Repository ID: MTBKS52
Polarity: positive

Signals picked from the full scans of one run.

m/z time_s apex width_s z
101.073 993 1.5e2 77 -
324.333 993 1.2e2 4 -
625.204 993 9.5e1 6 -
612.193 993 1.9e2 10 -
612.513 993 7.6e1 4 -
485.385 998 6.8e1 3 -
167.041 1000 7.2e1 5 -
413.268 1000 1.1e3 4 1
803.554 1000 2.8e2 3 -
392.294 1000 2.4e2 4 -
149.027 1000 2.1e2 3 -
279.166 1000 1.0e2 3 -
167.038 1000 8.7e1 4 -
429.251 1001 8.4e1 4 -
393.305 1002 2.8e2 3 -
537.169 1010 1.5e2 6 -
541.135 1010 6.8e1 4 -
536.170 1011 2.9e2 5 1
957.568 1018 2.5e2 4 1
952.607 1018 9.9e1 2 1
675.681 1020 3.1e3 3 1
250.184 1020 1.9e2 5 -
697.663 1020 8.0e1 3 1
339.334 1021 2.2e3 2 -
338.779 1021 1.5e3 3 -
338.876 1021 1.4e3 2 -
321.318 1021 6.1e2 4 1
338.620 1021 5.2e2 2 -
406.332 1021 3.3e2 2 1
340.363 1021 2.7e2 3 -
228.201 1021 2.0e2 4 1
613.490 1021 1.7e2 7 1
266.177 1021 1.4e2 3 -
1274.942 1021 1.0e2 3 1
360.329 1021 6.9e1 4 -
959.577 1022 2.2e3 8 1
954.623 1022 8.4e2 7 1
312.331 1022 3.4e2 3 1
975.556 1022 1.7e2 8 1
968.637 1022 1.0e2 8 1
928.575 1023 8.7e1 8 -
933.528 1024 2.5e2 9 1
893.498 1024 1.6e2 9 1
594.597 1024 7.1e1 4 1
853.465 1024 1.2e2 10 1
580.594 1026 6.7e1 7 -
606.605 1028 6.8e1 4 -
680.485 1029 7.8e1 6 -
685.444 1029 4.5e2 7 1
764.539 1029 3.9e2 6 1
750.532 1029 3.8e2 6 1
763.527 1029 3.3e2 7 -
663.463 1029 2.9e2 7 1
708.518 1030 4.8e2 6 1
694.505 1030 3.1e2 6 1
747.542 1030 7.0e1 5 -
594.603 1033 7.2e1 14 -
578.567 1035 7.1e1 17 -
608.617 1037 7.7e1 23 -
606.603 1039 7.8e1 23 -
566.567 1041 7.5e1 24 -
592.585 1041 7.4e1 30 -
820.602 1046 2.2e2 4 1
766.510 1046 1.6e2 4 -
797.523 1047 6.3e3 4 1
792.569 1047 2.7e3 4 1
806.583 1047 6.4e2 3 1
1572.059 1047 6.2e2 3 1
613.489 1047 5.9e2 4 1
813.501 1047 4.7e2 4 1
748.451 1047 1.6e2 2 -
865.517 1047 1.4e2 4 1
726.484 1047 1.3e2 3 -
833.473 1047 1.2e2 4 1
787.449 1047 1.2e2 4 -
862.617 1047 9.3e1 4 -
775.542 1047 8.6e1 3 -
771.474 1047 8.6e2 3 1
731.442 1047 5.8e2 4 1
691.410 1047 4.9e2 4 1
753.411 1047 2.5e2 5 1
732.445 1047 2.2e2 5 -
795.563 1047 1.3e2 4 -
833.485 1047 1.3e2 4 1
788.478 1047 1.2e2 4 1
747.425 1047 9.3e1 3 -
686.462 1047 8.5e1 4 1
1567.108 1047 8.0e1 3 -
859.617 1047 7.8e1 3 -
620.616 1049 7.0e1 39 -
608.620 1051 7.5e1 16 -
580.582 1053 6.7e1 11 -
467.109 1057 2.7e2 3 1
226.959 1059 7.0e1 10 -
606.601 1063 6.9e1 7 -
103.959 1068 1.6e2 14 -
144.983 1068 4.4e2 14 -
146.984 1068 2.4e2 15 -
490.817 1069 1.9e3 2 -
486.827 1069 1.1e3 2 -
488.828 1069 5.2e2 2 -
527.853 1069 4.8e2 3 1
453.794 1069 4.6e2 2 -
445.805 1069 3.6e2 4 -
494.818 1069 3.1e2 2 -
484.832 1069 2.3e2 2 -
451.800 1069 1.9e2 2 -
106.088 1069 1.3e2 2 -
525.863 1069 8.9e1 3 -
190.984 1069 8.4e1 3 -
112.016 1069 6.9e2 3 -
449.798 1069 4.3e2 3 -
151.955 1069 2.7e2 2 -
303.888 1069 2.3e2 2 -
445.807 1069 1.9e2 4 -
295.891 1069 1.6e2 2 -
115.969 1069 1.2e2 2 -
137.970 1069 7.1e1 3 -
223.993 1070 1.8e2 4 -
102.510 1070 9.4e1 2 -
342.934 1070 8.0e1 4 -
462.829 1070 7.6e1 3 -
182.974 1071 3.1e2 6 -
242.891 1071 9.5e1 7 -
213.896 1072 6.7e1 7 -
282.916 1072 1.1e2 4 -
241.887 1073 4.2e2 6 -
172.960 1073 1.6e2 4 -
131.933 1073 1.3e2 3 -
172.963 1074 1.4e2 5 -
131.935 1074 1.3e2 4 -
174.960 1074 7.7e1 4 -
199.983 1074 8.1e1 5 -
303.892 1076 8.9e1 11 -
158.964 1077 4.8e2 20 -
182.987 1077 2.4e2 12 -
169.980 1077 6.9e1 8 -
110.020 1078 2.3e2 18 -
128.955 1078 1.9e2 20 -
169.984 1078 7.3e1 11 -
130.970 1078 2.8e2 20 1
154.994 1079 2.0e2 11 -
408.793 1079 7.4e1 19 -
147.972 1079 7.0e1 11 -
171.998 1079 6.9e1 17 -
114.970 1080 7.6e1 14 -
258.891 1081 1.9e2 20 -
159.973 1082 8.0e1 24 -
113.963 1083 6.1e2 30 -
141.959 1084 6.1e2 50 -
408.797 1084 7.8e1 6 -
111.975 1086 9.6e1 10 -
287.896 1086 1.2e2 21 -
246.867 1088 1.6e2 24 -
139.970 1088 7.5e1 17 -
182.985 1093 9.5e1 12 -
186.959 1093 7.3e1 4 -
142.966 1093 7.2e1 30 -
186.959 1097 6.7e1 4 -
